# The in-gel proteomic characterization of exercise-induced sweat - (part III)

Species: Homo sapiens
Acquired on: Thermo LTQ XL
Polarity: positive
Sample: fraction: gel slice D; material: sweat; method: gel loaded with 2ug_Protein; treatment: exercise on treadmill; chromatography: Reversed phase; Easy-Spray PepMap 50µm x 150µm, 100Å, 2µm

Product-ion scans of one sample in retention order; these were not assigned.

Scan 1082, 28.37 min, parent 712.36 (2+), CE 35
576.34=100
694.46=95
1277.64=61
760.51=53
689.43=37
519.35=32
848.47=31
831.49=29
812.29=26
609.39=24
830.36=23
681.35=23
932.43=21
693.48=20

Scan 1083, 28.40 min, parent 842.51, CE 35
824.50=100
798.50=72
436.15=39
535.20=25
812.69=19
553.27=17
825.56=16
454.21=16
472.31=16
823.36=16
255.26=14
812.03=10
571.38=10
272.16=10

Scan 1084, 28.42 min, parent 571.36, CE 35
553.50=100
255.02=73
554.49=36
552.88=36
561.99=32
272.19=21
541.44=20
368.36=12
385.41=10
562.85=10
535.37=10
212.18=8
472.32=8
354.34=7

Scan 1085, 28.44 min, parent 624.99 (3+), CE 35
710.60=100
521.97=92
578.60=35
613.24=20
606.64=18
795.27=17
436.15=16
615.66=12
337.13=11
599.20=11
607.60=9
549.72=8
760.19=7
700.43=7

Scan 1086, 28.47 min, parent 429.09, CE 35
341.03=100
419.74=13
411.05=10
358.53=7
318.85=5
420.46=4
410.21=4
357.65=2
412.01=2

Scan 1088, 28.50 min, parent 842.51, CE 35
824.72=100
798.62=72
824.04=53
436.20=50
553.29=35
812.52=30
535.35=28
825.79=26
472.42=15
454.17=15
272.31=15
820.64=13
571.46=13
780.35=11

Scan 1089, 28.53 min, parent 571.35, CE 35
553.38=100
255.16=64
554.35=32
561.92=23
272.13=18
552.69=16
535.08=15
541.36=15
368.20=12
212.28=12
354.30=11
562.71=11
175.13=8
536.23=8

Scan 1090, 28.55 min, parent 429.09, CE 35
341.00=100
419.97=20
410.55=8
358.71=6
319.04=5
411.29=4
358.00=4

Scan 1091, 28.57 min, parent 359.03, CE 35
340.96=100
269.98=16
175.02=12
269.00=12
324.19=10
342.15=8
187.13=6
327.06=6
271.10=5
288.07=4
254.21=4
331.09=4
323.17=4
315.05=4

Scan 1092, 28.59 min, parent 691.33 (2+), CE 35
673.34=100
918.11=61
682.16=33
939.50=32
606.41=28
1068.63=23
1197.64=18
672.36=18
1178.56=17
674.40=16
578.37=16
599.44=15
919.40=15
681.25=14

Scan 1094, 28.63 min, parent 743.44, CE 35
725.45=100
699.51=41
255.20=18
320.13=17
436.15=16
726.62=12
337.04=12
272.30=11
454.21=10
713.70=9
571.54=7
472.45=6
385.30=6
681.65=6

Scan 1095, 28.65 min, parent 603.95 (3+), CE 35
582.94=100
841.51=56
842.19=50
832.68=48
577.62=48
576.93=28
592.94=22
777.15=22
595.08=22
768.32=20
592.24=20
586.35=17
648.13=16
809.48=16

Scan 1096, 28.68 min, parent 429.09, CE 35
341.10=100
419.71=14
358.64=10
411.05=7
420.42=6
318.86=6
410.16=5
412.01=2

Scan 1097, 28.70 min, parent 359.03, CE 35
341.13=100
270.00=20
340.42=19
342.18=14
269.09=14
175.13=12
324.12=7
187.16=7
326.96=7
288.05=6
268.08=6
270.96=6
323.13=6
358.73=5

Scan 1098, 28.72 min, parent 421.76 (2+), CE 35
412.73=100
180.96=14
403.05=13
472.37=13
672.51=9
403.98=9
413.41=6
293.18=5
571.51=4
385.36=4
327.82=4
353.07=3
336.71=3
402.38=3

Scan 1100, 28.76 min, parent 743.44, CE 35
725.51=100
699.46=61
255.14=21
320.26=18
724.84=17
272.19=16
337.02=14
726.43=13
436.11=13
713.56=12
454.25=10
341.23=8
571.48=8
664.51=7

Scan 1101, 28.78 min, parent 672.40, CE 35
628.43=100
255.02=38
654.61=33
653.93=25
655.45=16
272.12=10
640.19=9
270.18=9
642.51=8
640.89=7
472.44=7
652.05=6
662.58=6
593.45=6

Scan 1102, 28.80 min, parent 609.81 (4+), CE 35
749.23=100
499.88=18
891.78=16
827.47=15
705.46=13
706.12=13
717.40=11
750.09=10
834.07=8
556.60=8
834.72=8
631.86=8
567.57=7
398.27=6

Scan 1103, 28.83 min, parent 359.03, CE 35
341.13=100
340.47=37
268.97=17
175.06=16
269.94=16
324.27=13
187.06=9
342.29=8
267.99=8
271.05=8
327.02=8
254.21=6
331.08=6
229.16=6

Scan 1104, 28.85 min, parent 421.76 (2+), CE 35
412.84=100
403.11=13
181.04=11
472.32=11
672.54=9
404.08=9
571.42=5
327.76=4
272.17=4
293.17=3
385.18=3
148.01=3
405.20=3
336.72=3

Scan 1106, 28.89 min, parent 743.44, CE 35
725.64=100
699.48=69
724.99=48
255.22=36
320.22=27
436.21=25
726.56=22
272.23=21
337.10=19
454.32=15
713.28=14
681.41=12
472.33=11
664.45=10

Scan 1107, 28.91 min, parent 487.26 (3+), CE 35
519.33=100
747.42=64
469.06=62
414.82=55
278.65=48
390.22=47
584.27=45
674.09=37
471.35=33
457.12=28
632.46=26
713.39=22
357.16=22
876.54=20

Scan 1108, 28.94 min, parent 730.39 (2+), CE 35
876.50=100
1161.59=68
711.82=66
645.64=64
712.83=61
975.54=49
637.51=49
1046.61=46
1031.49=41
632.40=41
1256.66=31
816.61=31
584.41=30
887.23=27

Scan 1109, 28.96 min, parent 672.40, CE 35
628.38=100
255.15=41
654.47=39
655.43=18
653.66=14
640.69=13
272.29=12
663.08=10
270.19=7
637.51=7
642.57=7
385.31=5
472.23=5
365.35=5

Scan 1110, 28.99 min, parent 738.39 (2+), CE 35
489.36=100
721.09=87
720.03=71
1228.66=69
705.41=63
830.43=60
1100.68=56
958.58=56
1086.56=55
376.12=54
706.13=51
970.51=50
588.45=45
987.49=44

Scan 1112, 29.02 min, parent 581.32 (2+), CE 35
919.58=100
820.49=93
564.13=41
342.18=35
243.12=28
620.51=18
563.36=14
733.51=14
1015.49=14
519.32=12
572.49=10
226.05=10
920.73=8
571.56=8

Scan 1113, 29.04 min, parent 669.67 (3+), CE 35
745.43=100
746.11=73
795.25=61
710.20=54
926.31=19
659.70=17
868.54=15
518.20=13
869.20=11
736.61=11
602.04=11
487.93=10
954.58=10
419.08=10

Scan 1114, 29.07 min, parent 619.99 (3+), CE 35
837.46=100
552.91=73
780.71=52
602.13=49
558.83=48
663.46=47
598.92=34
838.21=32
828.89=32
737.06=27
608.32=27
601.22=19
603.22=18
521.81=18

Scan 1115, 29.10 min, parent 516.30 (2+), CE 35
819.51=100
498.22=13
820.55=10
462.44=10
213.15=10
506.44=9
507.49=8
185.13=7
704.40=7
499.09=7
932.73=6
497.32=6
457.09=5
575.40=5

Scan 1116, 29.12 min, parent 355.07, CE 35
266.97=100
284.87=13
337.06=6
339.04=3
336.14=2

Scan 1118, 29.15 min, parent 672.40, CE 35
628.39=100
654.49=45
255.26=32
655.48=18
663.13=13
653.37=12
272.10=12
642.45=9
269.98=9
254.58=8
639.94=7
640.76=7
637.40=6
383.24=5

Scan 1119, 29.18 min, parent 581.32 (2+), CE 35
919.56=100
820.46=94
564.09=55
342.15=39
243.11=29
571.57=23
620.39=23
563.20=20
572.52=15
733.62=15
920.60=15
1015.50=14
519.36=14
226.06=11

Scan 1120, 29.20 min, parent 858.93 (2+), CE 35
841.33=100
705.40=97
840.40=59
905.44=55
850.00=38
1161.63=36
795.42=30
503.40=29
618.35=26
977.19=25
842.21=23
794.64=21
1196.63=20
788.39=20

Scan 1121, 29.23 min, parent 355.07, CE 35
266.99=100
284.87=13
337.14=5
339.13=4
336.38=2

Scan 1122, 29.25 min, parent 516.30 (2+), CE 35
819.45=100
498.41=20
497.49=17
820.57=14
213.13=12
462.33=11
185.16=10
932.58=9
479.76=7
506.43=7
704.44=7
575.50=6
507.27=6
456.95=6

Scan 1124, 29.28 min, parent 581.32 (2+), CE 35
820.47=100
919.57=94
342.14=48
564.14=46
243.11=34
563.29=31
620.52=28
571.51=22
1015.38=19
733.48=16
920.63=14
821.59=14
562.26=14
572.28=13

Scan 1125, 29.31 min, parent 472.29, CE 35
255.21=100
272.16=38
454.24=32
442.33=23
175.18=21
455.23=20
254.39=17
212.19=15
158.04=8
463.48=7
436.21=7
140.06=7
280.30=6
426.23=6

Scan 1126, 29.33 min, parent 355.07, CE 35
266.96=100
284.85=15
337.04=5
339.12=4
336.20=2

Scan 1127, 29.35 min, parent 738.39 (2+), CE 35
958.61=100
720.23=92
489.29=92
830.53=88
721.03=76
716.42=69
1228.63=67
1086.60=60
970.56=54
987.58=51
719.21=50
248.16=47
728.69=45
376.27=43

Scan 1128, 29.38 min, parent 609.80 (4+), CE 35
748.96=100
749.61=73
499.84=31
705.48=30
827.44=22
834.29=16
632.10=13
891.75=13
601.38=12
706.21=12
447.97=11
556.69=11
592.20=11
717.30=11

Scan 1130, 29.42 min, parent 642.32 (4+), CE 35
432.33=100
531.41=99
778.78=84
784.56=75
624.59=52
785.23=51
659.38=48
632.03=47
679.52=47
954.72=42
673.68=41
623.67=40
773.49=37
856.92=36

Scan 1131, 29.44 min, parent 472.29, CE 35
255.13=100
272.15=46
454.33=37
175.07=21
442.26=19
455.25=17
254.23=14
212.19=12
280.28=9
462.98=8
453.66=8
158.17=8
140.09=6
436.20=6

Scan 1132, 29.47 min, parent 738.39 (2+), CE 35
720.54=100
489.31=80
830.57=66
1100.51=59
588.47=52
1228.61=49
376.19=47
958.66=47
716.61=47
721.31=45
719.64=44
590.66=43
1086.62=39
358.21=38

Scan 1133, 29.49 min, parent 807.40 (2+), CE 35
1103.57=100
789.29=65
1363.63=54
775.61=49
788.33=46
480.29=45
790.37=43
751.23=39
1250.60=37
364.15=23
692.42=22
1104.62=22
595.26=20
322.27=17

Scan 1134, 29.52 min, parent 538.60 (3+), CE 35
692.32=100
461.83=82
395.79=68
346.81=66
521.24=52
520.32=51
806.47=49
403.88=40
452.88=36
693.41=34
404.90=27
527.11=25
530.10=24
348.10=23

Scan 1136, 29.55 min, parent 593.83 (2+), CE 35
699.50=100
846.57=83
470.26=41
418.22=26
488.26=20
769.39=18
507.96=17
847.58=16
323.05=14
700.46=14
576.36=13
584.38=12
698.83=12
585.12=12

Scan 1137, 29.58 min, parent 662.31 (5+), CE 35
771.06=100
543.63=33
717.06=26
799.86=19
766.57=19
795.27=10
688.68=10
613.41=8
749.29=5
645.71=5
646.42=4
745.57=4
754.84=4
744.80=4

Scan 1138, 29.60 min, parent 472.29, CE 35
255.20=100
272.25=39
454.28=35
442.28=19
175.11=17
455.31=15
254.47=13
212.15=13
158.10=11
280.24=8
140.11=6
463.61=6
436.34=5
462.97=5

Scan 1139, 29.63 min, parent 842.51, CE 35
824.63=100
798.68=57
436.20=46
825.61=26
823.91=23
535.36=19
553.26=18
454.31=16
812.62=13
806.45=12
820.50=12
833.14=12
571.19=11
482.29=9

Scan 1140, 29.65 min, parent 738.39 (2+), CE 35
720.65=100
489.32=87
830.54=76
1228.57=61
1086.54=60
958.55=55
1100.62=54
376.27=51
588.54=48
721.44=47
716.58=46
608.48=46
970.65=44
987.57=43

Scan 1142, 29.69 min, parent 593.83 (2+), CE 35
699.56=100
846.49=78
470.23=40
418.33=29
769.46=21
847.60=18
698.90=17
576.33=17
507.76=17
700.62=16
488.24=16
751.42=14
323.04=14
585.10=13

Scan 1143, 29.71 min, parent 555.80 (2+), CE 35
797.44=100
696.39=98
546.93=71
910.55=61
538.09=49
415.25=28
455.86=26
546.21=20
798.51=20
537.18=19
851.54=17
296.09=17
997.65=16
260.17=15

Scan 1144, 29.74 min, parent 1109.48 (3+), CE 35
1335.68=100
1254.55=60
1518.22=26
1173.60=14
1437.19=10
1055.49=7
828.97=6
657.25=6
1092.62=5
1255.27=4
366.11=4
1336.28=4
1012.48=3
930.43=3

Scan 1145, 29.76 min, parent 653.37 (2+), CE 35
862.52=100
1091.62=18
426.18=14
444.18=13
1020.57=11
408.16=10
933.59=10
635.33=8
644.37=7
337.13=4
546.33=4
431.81=2
416.15=2
268.10=2

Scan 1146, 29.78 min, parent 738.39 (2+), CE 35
489.30=100
830.63=86
721.14=85
719.65=73
1100.54=69
376.24=69
1086.63=66
987.43=61
716.60=58
1228.63=57
958.51=51
588.49=51
720.44=43
970.55=42

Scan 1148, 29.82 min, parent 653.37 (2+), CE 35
862.53=100
1091.67=19
426.17=14
444.22=14
408.15=11
933.70=9
1020.78=9
635.37=8
644.38=8
337.03=3
431.88=3
546.39=3
416.33=2
320.09=2

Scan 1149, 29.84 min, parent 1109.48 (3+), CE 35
1335.59=100
1254.55=69
1518.18=28
1173.63=16
1437.29=11
657.24=7
1336.21=6
1092.56=5
829.04=5
1055.56=5
1255.33=4
1012.46=3
366.13=3
930.53=3

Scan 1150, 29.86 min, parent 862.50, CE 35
502.31=100
615.31=65
844.50=50
587.31=28
761.57=24
698.40=24
474.29=23
431.20=21
716.32=20
318.10=15
843.64=14
734.53=14
403.31=13
568.38=11

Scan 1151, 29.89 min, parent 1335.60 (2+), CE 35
1254.81=100
1656.95=86
1092.78=39
1174.18=34
1658.06=34
1173.49=29
930.65=11
828.98=11
1818.85=9
829.63=7
1012.15=7
1317.69=6
1011.50=5
1236.63=4

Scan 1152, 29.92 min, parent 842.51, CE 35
824.53=100
798.68=42
436.29=24
535.20=19
823.60=17
553.38=15
812.63=14
454.08=14
798.04=12
825.51=12
832.77=11
571.36=10
272.29=10
255.22=10
